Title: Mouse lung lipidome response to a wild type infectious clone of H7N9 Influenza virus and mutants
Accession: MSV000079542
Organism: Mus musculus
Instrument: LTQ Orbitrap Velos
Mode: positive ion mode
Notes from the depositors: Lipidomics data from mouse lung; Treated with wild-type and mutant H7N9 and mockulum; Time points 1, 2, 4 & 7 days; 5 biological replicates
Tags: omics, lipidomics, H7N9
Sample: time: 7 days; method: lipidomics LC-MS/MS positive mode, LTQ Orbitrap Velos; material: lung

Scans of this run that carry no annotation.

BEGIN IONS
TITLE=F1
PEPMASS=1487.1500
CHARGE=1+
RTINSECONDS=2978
686.6839 1
703.6500 31
704.6229 53
705.6153 27
717.6573 2
718.6858 3
719.6787 2
730.5813 9
731.6689 8
744.5630 2
756.6315 8
757.5977 11
781.5870 2
782.6262 39
783.6334 75
784.6144 49
796.6992 4
797.6541 7
798.6816 5
886.1401 1
886.7657 2
887.7518 2
888.7589 1
965.6987 34
966.6781 100
967.6562 83
968.4839 2
1428.1713 4
END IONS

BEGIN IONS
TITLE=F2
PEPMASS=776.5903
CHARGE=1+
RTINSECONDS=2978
184.0219 31
297.1007 2
355.1176 1
371.1693 2
385.3688 1
392.3699 2
429.2484 2
445.2172 2
496.4120 1
497.4606 2
498.4521 2
503.3176 3
591.6157 6
593.5985 5
604.6747 1
635.5815 100
636.5951 3
678.7167 1
716.9491 3
717.7186 7
718.5992 23
719.4492 1
733.5974 2
740.6227 3
741.2859 9
757.7850 2
758.6628 27
759.6102 3
END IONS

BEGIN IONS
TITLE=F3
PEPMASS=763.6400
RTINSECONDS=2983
184.0310 33
185.0815 4
283.1106 2
504.2742 3
506.2478 2
577.7157 3
578.5408 73
584.4963 2
590.5585 2
592.5452 2
621.6432 7
622.5419 100
623.6783 6
666.6968 2
686.4695 2
703.6606 2
704.5029 6
705.4480 11
718.8164 2
720.5640 3
727.6760 3
728.5367 2
731.7114 2
745.0111 2
745.6796 19
746.6497 2
747.6469 2
763.6387 10
END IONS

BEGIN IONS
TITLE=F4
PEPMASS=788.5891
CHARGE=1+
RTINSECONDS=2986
184.0155 17
581.1540 2
603.5869 91
604.3684 2
605.3217 2
647.5735 100
648.5850 2
729.5651 2
730.6847 23
731.3695 1
745.3488 2
769.8457 2
770.6230 10
771.5359 1
END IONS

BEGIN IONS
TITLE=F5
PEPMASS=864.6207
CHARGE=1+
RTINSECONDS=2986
183.9854 19
237.9304 5
402.3907 7
418.3890 10
429.0849 4
430.3150 5
502.4400 9
584.2772 6
591.5587 13
623.5959 18
665.6404 9
679.5913 100
681.7538 7
692.5035 4
723.5575 8
760.5753 5
763.6499 5
783.7041 10
801.5709 12
804.5615 20
805.6256 15
806.6031 79
812.8589 5
828.7657 10
829.8142 5
832.6024 12
846.6393 85
847.7581 15
END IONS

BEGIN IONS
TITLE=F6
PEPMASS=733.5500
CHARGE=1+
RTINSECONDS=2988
104.1071 2
124.9998 4
184.0732 100
185.0769 19
186.0777 10
523.2584 1
END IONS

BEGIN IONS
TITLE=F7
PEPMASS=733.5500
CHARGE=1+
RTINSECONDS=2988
183.9841 100
184.9679 21
186.0164 10
186.9883 1
473.0841 2
520.6060 1
521.5220 1
550.6004 3
673.7672 2
674.5867 9
703.7606 2
715.5204 10
716.5037 2
724.1290 3
733.5497 4
END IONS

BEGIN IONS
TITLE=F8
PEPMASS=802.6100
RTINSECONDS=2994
183.9853 15
400.4870 2
402.4378 2
444.2964 1
445.1762 2
565.1238 2
603.6782 2
617.5262 7
619.5151 16
620.5258 3
637.1376 2
661.5934 3
679.5453 2
683.4663 3
697.2217 1
725.6351 2
743.4679 100
744.5210 40
745.4347 2
749.6019 1
756.7697 2
758.7336 1
759.5607 2
766.5549 3
767.8597 2
783.9041 5
784.6346 24
785.5155 6
END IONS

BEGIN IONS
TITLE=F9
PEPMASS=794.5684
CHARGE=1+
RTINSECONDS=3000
183.9838 100
508.4669 1
526.3220 1
577.5338 13
609.5328 2
611.5963 1
653.6476 10
699.4161 2
731.8402 2
734.6010 2
735.4973 13
762.6403 1
775.6643 1
776.5889 5
END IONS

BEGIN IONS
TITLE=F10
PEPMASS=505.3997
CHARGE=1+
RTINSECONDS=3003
184.0808 17
223.0423 10
264.3192 17
265.3116 16
266.2745 9
281.0533 18
283.0833 43
341.3932 9
343.1213 9
372.0912 16
373.1271 32
389.3200 8
403.0909 12
417.1813 27
429.5269 9
431.1643 45
442.2258 16
445.2060 11
447.2187 15
460.3262 65
461.3862 11
487.3316 100
488.3249 35
489.1526 49
490.1477 8
496.9211 10
497.5649 10
505.3952 79
END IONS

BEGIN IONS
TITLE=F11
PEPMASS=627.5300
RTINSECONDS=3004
203.1007 3
237.0369 26
238.0283 15
269.1980 5
311.1056 3
312.1362 3
339.3258 1
341.3095 100
343.1398 1
395.4359 1
609.4343 2
610.1816 2
END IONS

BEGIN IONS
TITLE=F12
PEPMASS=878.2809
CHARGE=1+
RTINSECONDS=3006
221.1723 4
251.0541 6
267.1552 9
281.1349 14
341.0801 23
355.0794 100
355.6823 5
369.2782 5
371.2121 35
429.1634 20
430.3372 4
445.3009 26
503.0990 24
519.1610 12
577.3542 17
720.4257 4
790.7793 4
799.2988 6
815.2848 50
819.5089 16
824.5281 4
834.3816 6
842.5475 12
843.6777 4
844.5398 5
859.9208 14
860.6895 33
861.6666 10
END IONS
